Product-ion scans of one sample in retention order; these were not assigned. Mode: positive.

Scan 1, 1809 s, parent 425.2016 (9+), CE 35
Large [> 10 %]: m/z 219.1988, 245.1619, 263.2093, 379.0607, 389.2697, 406.5326, 407.2034, 408.3568, 416.0412, 473.6074

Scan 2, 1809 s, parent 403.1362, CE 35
Large [> 10 %]: m/z 240.2669, 338.1644, 343.1514, 385.2213, 390.9325, 394.7155
Small [≤ 10 %]: m/z 241.0904, 313.0220, 367.1858, 393.4392

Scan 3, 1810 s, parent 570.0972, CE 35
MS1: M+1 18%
Large [> 10 %]: m/z 338.0052, 366.1406, 441.1758, 552.2557
Small [≤ 10 %]: m/z 344.3186, 405.1978, 430.9846, 551.6348

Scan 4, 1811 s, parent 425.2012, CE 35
Large [> 10 %]: m/z 177.1191, 245.0587, 263.0971, 339.1184, 350.6723, 379.0325, 406.6842, 407.3564, 412.4268, 416.0688

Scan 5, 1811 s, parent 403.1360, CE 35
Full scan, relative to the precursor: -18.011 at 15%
Large [> 10 %]: m/z 223.1294, 241.1205, 299.2008, 322.2334, 340.3861, 350.3495, 357.1542, 359.1812, 373.4305, 385.2114

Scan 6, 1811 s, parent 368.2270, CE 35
Large [> 10 %]: m/z 135.0545, 153.0326, 206.0967, 252.0978, 296.9440, 315.0041, 332.2053, 332.8608, 350.4196, 351.1944

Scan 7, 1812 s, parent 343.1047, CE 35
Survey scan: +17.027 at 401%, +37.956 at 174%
Large [> 10 %]: m/z 181.1013, 268.0317, 283.9214, 285.2816, 296.7942, 299.2546, 307.1554, 312.9677, 325.2737, 326.2307

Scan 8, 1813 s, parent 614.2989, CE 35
Large [> 10 %]: m/z 378.1477, 437.8500, 452.3450, 484.1287, 524.3922, 560.6273, 561.4838, 587.2729, 595.7591, 596.6418

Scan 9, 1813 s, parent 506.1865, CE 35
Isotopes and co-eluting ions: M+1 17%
Large [> 10 %]: m/z 147.0497, 164.9842, 308.9011, 311.2584, 325.0088, 344.2047, 359.2588, 378.2076, 487.3892, 488.2672

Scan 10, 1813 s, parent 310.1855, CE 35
Large [> 10 %]: m/z 180.9070, 213.0717, 221.1960, 264.0816, 283.2535, 292.0806, 293.1368, 301.1099
Small [≤ 10 %]: m/z 147.0489, 274.3175

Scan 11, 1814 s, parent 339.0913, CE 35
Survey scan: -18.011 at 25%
Large [> 10 %]: m/z 303.2617, 321.1661
Small [≤ 10 %]: m/z 158.9555, 162.9758, 279.0848, 285.1283, 293.1784, 311.2504, 319.1119, 322.0486

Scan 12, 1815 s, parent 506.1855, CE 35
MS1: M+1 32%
Large [> 10 %]: m/z 147.0463, 164.9666, 308.9162, 324.8799, 326.7578, 344.1750, 470.5097, 487.1681, 488.3391, 489.4215

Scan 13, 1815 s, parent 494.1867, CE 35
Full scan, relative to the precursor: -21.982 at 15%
Large [> 10 %]: m/z 163.0596, 205.0003, 265.0922, 300.9091, 302.9429, 306.2036, 320.8747, 338.8573, 363.2797, 476.4784

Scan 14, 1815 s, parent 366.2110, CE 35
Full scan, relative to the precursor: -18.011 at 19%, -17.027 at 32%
Large [> 10 %]: m/z 158.1625, 204.0796
Small [≤ 10 %]: m/z 348.1726

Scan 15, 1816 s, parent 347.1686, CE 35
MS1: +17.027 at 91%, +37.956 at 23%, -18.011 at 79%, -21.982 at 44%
Large [> 10 %]: m/z 139.0329, 167.0497, 185.0805, 287.1573, 311.1708, 316.8098, 329.0939, 338.4044
Small [≤ 10 %]: m/z 300.9895, 328.3416

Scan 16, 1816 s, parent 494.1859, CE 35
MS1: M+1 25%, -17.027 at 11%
Large [> 10 %]: m/z 162.8983, 187.1046, 247.0639, 265.1636, 300.9571, 320.1474, 320.8789, 338.8360, 363.1853, 476.2707

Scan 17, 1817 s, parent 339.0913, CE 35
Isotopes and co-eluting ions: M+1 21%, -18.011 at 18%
Large [> 10 %]: m/z 303.2311, 321.0994
Small [≤ 10 %]: m/z 162.9735, 235.1925, 293.1443, 330.3087

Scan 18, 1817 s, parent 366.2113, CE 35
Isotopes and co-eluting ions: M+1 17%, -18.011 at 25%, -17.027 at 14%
Large [> 10 %]: m/z 158.0744, 204.1292
Small [≤ 10 %]: m/z 348.2505

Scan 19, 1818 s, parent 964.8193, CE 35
Large [> 10 %]: m/z 483.1213, 532.1926, 693.8886, 695.9180, 788.8912, 831.8985, 916.1629, 928.3406, 944.7769, 947.9294

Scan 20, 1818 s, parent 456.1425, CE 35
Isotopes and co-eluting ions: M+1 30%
Large [> 10 %]: m/z 279.0978, 438.1295, 439.2285
Small [≤ 10 %]: m/z 420.1654

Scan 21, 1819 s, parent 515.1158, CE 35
Large [> 10 %]: m/z 339.1701
Small [≤ 10 %]: m/z 177.0433, 351.1410, 429.3007, 471.3397, 496.4296, 497.2526

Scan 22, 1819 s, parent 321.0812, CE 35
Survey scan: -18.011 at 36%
Large [> 10 %]: m/z 145.0518, 162.9538, 274.9868, 302.1599, 303.1448
Small [≤ 10 %]: m/z 127.0515, 230.9050, 277.2867, 284.8297, 292.8269

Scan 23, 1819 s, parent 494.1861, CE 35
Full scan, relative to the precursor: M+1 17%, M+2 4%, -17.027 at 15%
Large [> 10 %]: m/z 162.8077, 205.0381, 264.9593, 300.9655, 320.8998, 321.9246, 338.3694, 338.9951, 340.0002, 363.1817

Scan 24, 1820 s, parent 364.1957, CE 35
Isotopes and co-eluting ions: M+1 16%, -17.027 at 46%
Large [> 10 %]: m/z 131.0043, 167.0036, 201.1081, 202.9666, 318.0870, 319.1884, 328.0504, 345.9872
Small [≤ 10 %]: m/z 116.0322, 202.0558

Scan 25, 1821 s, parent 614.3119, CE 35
Large [> 10 %]: m/z 280.2373, 333.8854, 406.1668, 451.4854, 482.0603, 566.1919, 576.8045, 595.3580, 596.4059, 599.6375

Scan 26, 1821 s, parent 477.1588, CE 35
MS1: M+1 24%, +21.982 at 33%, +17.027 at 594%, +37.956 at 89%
Large [> 10 %]: m/z 280.0513, 300.9717, 308.1324, 309.2496, 415.2459, 433.3475, 458.2995, 459.2574, 460.2562, 467.4850

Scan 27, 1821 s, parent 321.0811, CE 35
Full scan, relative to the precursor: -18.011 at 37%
Large [> 10 %]: m/z 144.9983, 162.9239, 285.1061, 302.2976, 303.1618
Small [≤ 10 %]: m/z 205.1405, 230.9867, 236.1229, 275.1847, 292.9803

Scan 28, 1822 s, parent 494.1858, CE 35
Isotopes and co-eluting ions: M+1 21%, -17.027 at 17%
Large [> 10 %]: m/z 162.9258, 187.0689, 265.0874, 300.9497, 320.1211, 320.8770, 321.8996, 338.8583, 339.9112, 363.2112

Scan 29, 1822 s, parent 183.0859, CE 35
Large [> 10 %]: m/z 141.9473, 147.0346, 164.9725
Small [≤ 10 %]: m/z 111.0610, 128.9411

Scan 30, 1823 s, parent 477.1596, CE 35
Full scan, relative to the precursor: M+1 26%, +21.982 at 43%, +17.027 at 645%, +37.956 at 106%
Large [> 10 %]: m/z 300.8820, 308.1644, 315.1389, 339.1171, 389.1659, 397.2506, 433.2561, 441.1498, 458.2427, 459.0927

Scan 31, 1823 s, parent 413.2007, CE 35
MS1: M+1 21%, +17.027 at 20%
Large [> 10 %]: m/z 169.1489, 250.9352, 280.7338, 301.1248, 307.0514, 367.0512, 369.3120, 377.0360, 395.2008, 403.9714

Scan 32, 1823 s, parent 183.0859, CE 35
Large [> 10 %]: m/z 141.8980, 147.0634, 164.9840
Small [≤ 10 %]: m/z 68.9710, 98.9759, 111.0043, 129.0324, 141.0298, 155.0154

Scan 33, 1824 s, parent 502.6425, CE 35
Large [> 10 %]: m/z 248.8810, 335.0506, 407.2082, 421.0817, 424.4839, 453.0094, 466.1790, 484.3466, 485.2813, 493.5242

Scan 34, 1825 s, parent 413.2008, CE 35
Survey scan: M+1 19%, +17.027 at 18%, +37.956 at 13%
Large [> 10 %]: m/z 251.1734, 280.2882, 280.9854, 366.9422, 377.4554, 382.1334, 394.2481, 395.1865, 403.8593, 407.7942

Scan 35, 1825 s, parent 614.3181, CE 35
Large [> 10 %]: m/z 334.1110, 496.1221, 549.9647, 554.0112, 560.4846, 569.1574, 576.2817, 584.6660, 595.3720, 596.2645

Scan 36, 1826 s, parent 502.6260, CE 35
Large [> 10 %]: m/z 249.0898, 325.2674, 335.2753, 340.0633, 424.8163, 452.8381, 453.4925, 458.3214, 466.4463, 484.3487

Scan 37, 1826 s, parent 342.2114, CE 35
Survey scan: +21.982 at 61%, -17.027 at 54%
Large [> 10 %]: m/z 134.9700, 324.2190
Small [≤ 10 %]: m/z 117.0777, 314.3356, 325.0914

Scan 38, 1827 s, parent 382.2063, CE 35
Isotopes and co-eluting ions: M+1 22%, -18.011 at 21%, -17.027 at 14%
Large [> 10 %]: m/z 167.0468, 219.9587, 250.1006, 293.0679, 310.2583, 344.0758, 363.3819, 364.2984, 365.0717, 372.8600

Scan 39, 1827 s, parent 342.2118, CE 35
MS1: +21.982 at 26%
Large [> 10 %]: m/z 135.0308, 324.2699
Small [≤ 10 %]: m/z 314.3327, 323.1106

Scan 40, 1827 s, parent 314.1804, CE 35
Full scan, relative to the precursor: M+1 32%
Large [> 10 %]: m/z 134.9881, 296.2175, 296.9444
Small [≤ 10 %]: m/z 151.9832

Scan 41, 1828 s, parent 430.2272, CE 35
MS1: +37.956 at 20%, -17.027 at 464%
Large [> 10 %]: m/z 250.1866, 268.0876, 321.1628, 338.2851, 339.0269, 411.7132
Small [≤ 10 %]: m/z 159.1636, 296.1818, 384.1169, 394.3610

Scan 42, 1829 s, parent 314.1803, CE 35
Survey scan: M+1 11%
Large [> 10 %]: m/z 135.0606

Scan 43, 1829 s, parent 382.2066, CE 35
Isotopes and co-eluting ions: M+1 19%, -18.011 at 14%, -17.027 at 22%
Large [> 10 %]: m/z 167.0082, 250.0611, 292.8106, 310.3480, 328.2110, 344.4244, 364.3324, 372.6751
Small [≤ 10 %]: m/z 220.1161, 365.2932

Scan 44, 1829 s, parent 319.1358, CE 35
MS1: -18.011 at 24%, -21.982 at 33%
Large [> 10 %]: m/z 157.1000, 301.1294
Small [≤ 10 %]: m/z 184.9764, 259.0917

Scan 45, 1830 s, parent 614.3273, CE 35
Large [> 10 %]: m/z 411.3791, 438.2446, 441.3104, 509.9193, 548.1215, 566.1023, 587.9846, 593.5448, 595.4157, 596.1913

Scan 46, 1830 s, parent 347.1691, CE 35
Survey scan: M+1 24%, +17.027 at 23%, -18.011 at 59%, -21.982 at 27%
Large [> 10 %]: m/z 185.0936, 329.1741
Small [≤ 10 %]: m/z 139.0929

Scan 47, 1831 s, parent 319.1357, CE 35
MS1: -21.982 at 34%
Large [> 10 %]: m/z 157.0633, 301.1717
Small [≤ 10 %]: m/z 185.0226

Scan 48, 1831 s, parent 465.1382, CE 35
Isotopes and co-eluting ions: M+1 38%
Large [> 10 %]: m/z 289.1678, 299.2377, 303.0119, 317.1981, 318.2907, 389.1629, 419.0432, 446.2545, 447.2582, 456.4752

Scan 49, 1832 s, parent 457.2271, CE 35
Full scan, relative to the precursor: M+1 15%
Large [> 10 %]: m/z 325.0536, 421.2344, 438.2582, 439.1462, 440.1867
Small [≤ 10 %]: m/z 163.0233, 289.2454, 295.1505, 335.1793, 338.9017

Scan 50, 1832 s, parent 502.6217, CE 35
Large [> 10 %]: m/z 249.2464, 335.2001, 355.0966, 373.2837, 383.4595, 421.6832, 453.0090, 484.2132, 485.2118, 493.5753

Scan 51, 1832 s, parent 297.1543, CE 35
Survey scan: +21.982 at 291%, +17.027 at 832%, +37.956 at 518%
Large [> 10 %]: m/z 206.8023, 236.9223, 251.2803, 255.0446, 256.2904, 261.1893, 265.2617, 279.2583, 287.8044, 291.1786

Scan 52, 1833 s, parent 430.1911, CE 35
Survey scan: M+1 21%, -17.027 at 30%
Large [> 10 %]: m/z 163.0268, 320.3016, 320.9240, 338.2657, 338.9866
Small [≤ 10 %]: m/z 144.9466, 236.8424, 302.9731, 412.3786, 413.0614

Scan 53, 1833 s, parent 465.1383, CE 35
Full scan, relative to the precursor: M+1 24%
Large [> 10 %]: m/z 289.0868, 303.1855, 317.1260, 335.1975, 389.3539, 419.1036, 429.2008, 446.1687, 447.2276, 456.2212

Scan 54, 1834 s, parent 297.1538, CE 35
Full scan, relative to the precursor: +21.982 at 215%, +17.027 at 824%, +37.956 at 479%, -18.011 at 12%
Large [> 10 %]: m/z 237.1458, 251.1996, 252.0108, 261.1025, 265.1112, 279.1333, 280.1640, 281.1343, 282.1512
Small [≤ 10 %]: m/z 219.0882

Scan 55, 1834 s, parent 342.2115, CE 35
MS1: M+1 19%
Large [> 10 %]: m/z 135.0001, 136.0647
Small [≤ 10 %]: m/z 117.0252, 268.0437, 325.1771

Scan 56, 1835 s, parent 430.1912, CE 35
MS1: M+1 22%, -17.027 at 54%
Large [> 10 %]: m/z 162.9463, 321.0634, 338.2377, 338.9230
Small [≤ 10 %]: m/z 145.0217, 237.0526, 302.9342, 412.6568

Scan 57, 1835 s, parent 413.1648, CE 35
Large [> 10 %]: m/z 251.0230, 263.0535, 280.8743, 287.1642, 298.0151, 367.0630, 367.9260, 394.4242, 395.3043, 403.4640

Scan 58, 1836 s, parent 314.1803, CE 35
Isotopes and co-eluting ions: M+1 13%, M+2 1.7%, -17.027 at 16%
Large [> 10 %]: m/z 135.0400, 136.1014, 297.0735, 297.7132
Small [≤ 10 %]: m/z 153.0929, 269.1045, 271.1350, 286.0889, 287.2081, 300.0620

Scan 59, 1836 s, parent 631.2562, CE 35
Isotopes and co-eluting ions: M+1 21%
Large [> 10 %]: m/z 457.3463, 469.0305, 499.2336, 528.3863, 534.4849, 570.3625, 573.5480, 612.5999, 613.5091, 621.6346

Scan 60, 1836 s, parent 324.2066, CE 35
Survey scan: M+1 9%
Large [> 10 %]: m/z 268.2091

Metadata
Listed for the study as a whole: Petroselinum crispum, blank sample
Acquired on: LTQ-FT (Thermo Fisher Scientific)
Sample: tissue: shoot; cultivar: Paramount; treatment: cultivation shelf grown; organism: Petroselinum crispum
Project: LC-MS analysis of parsley
Repository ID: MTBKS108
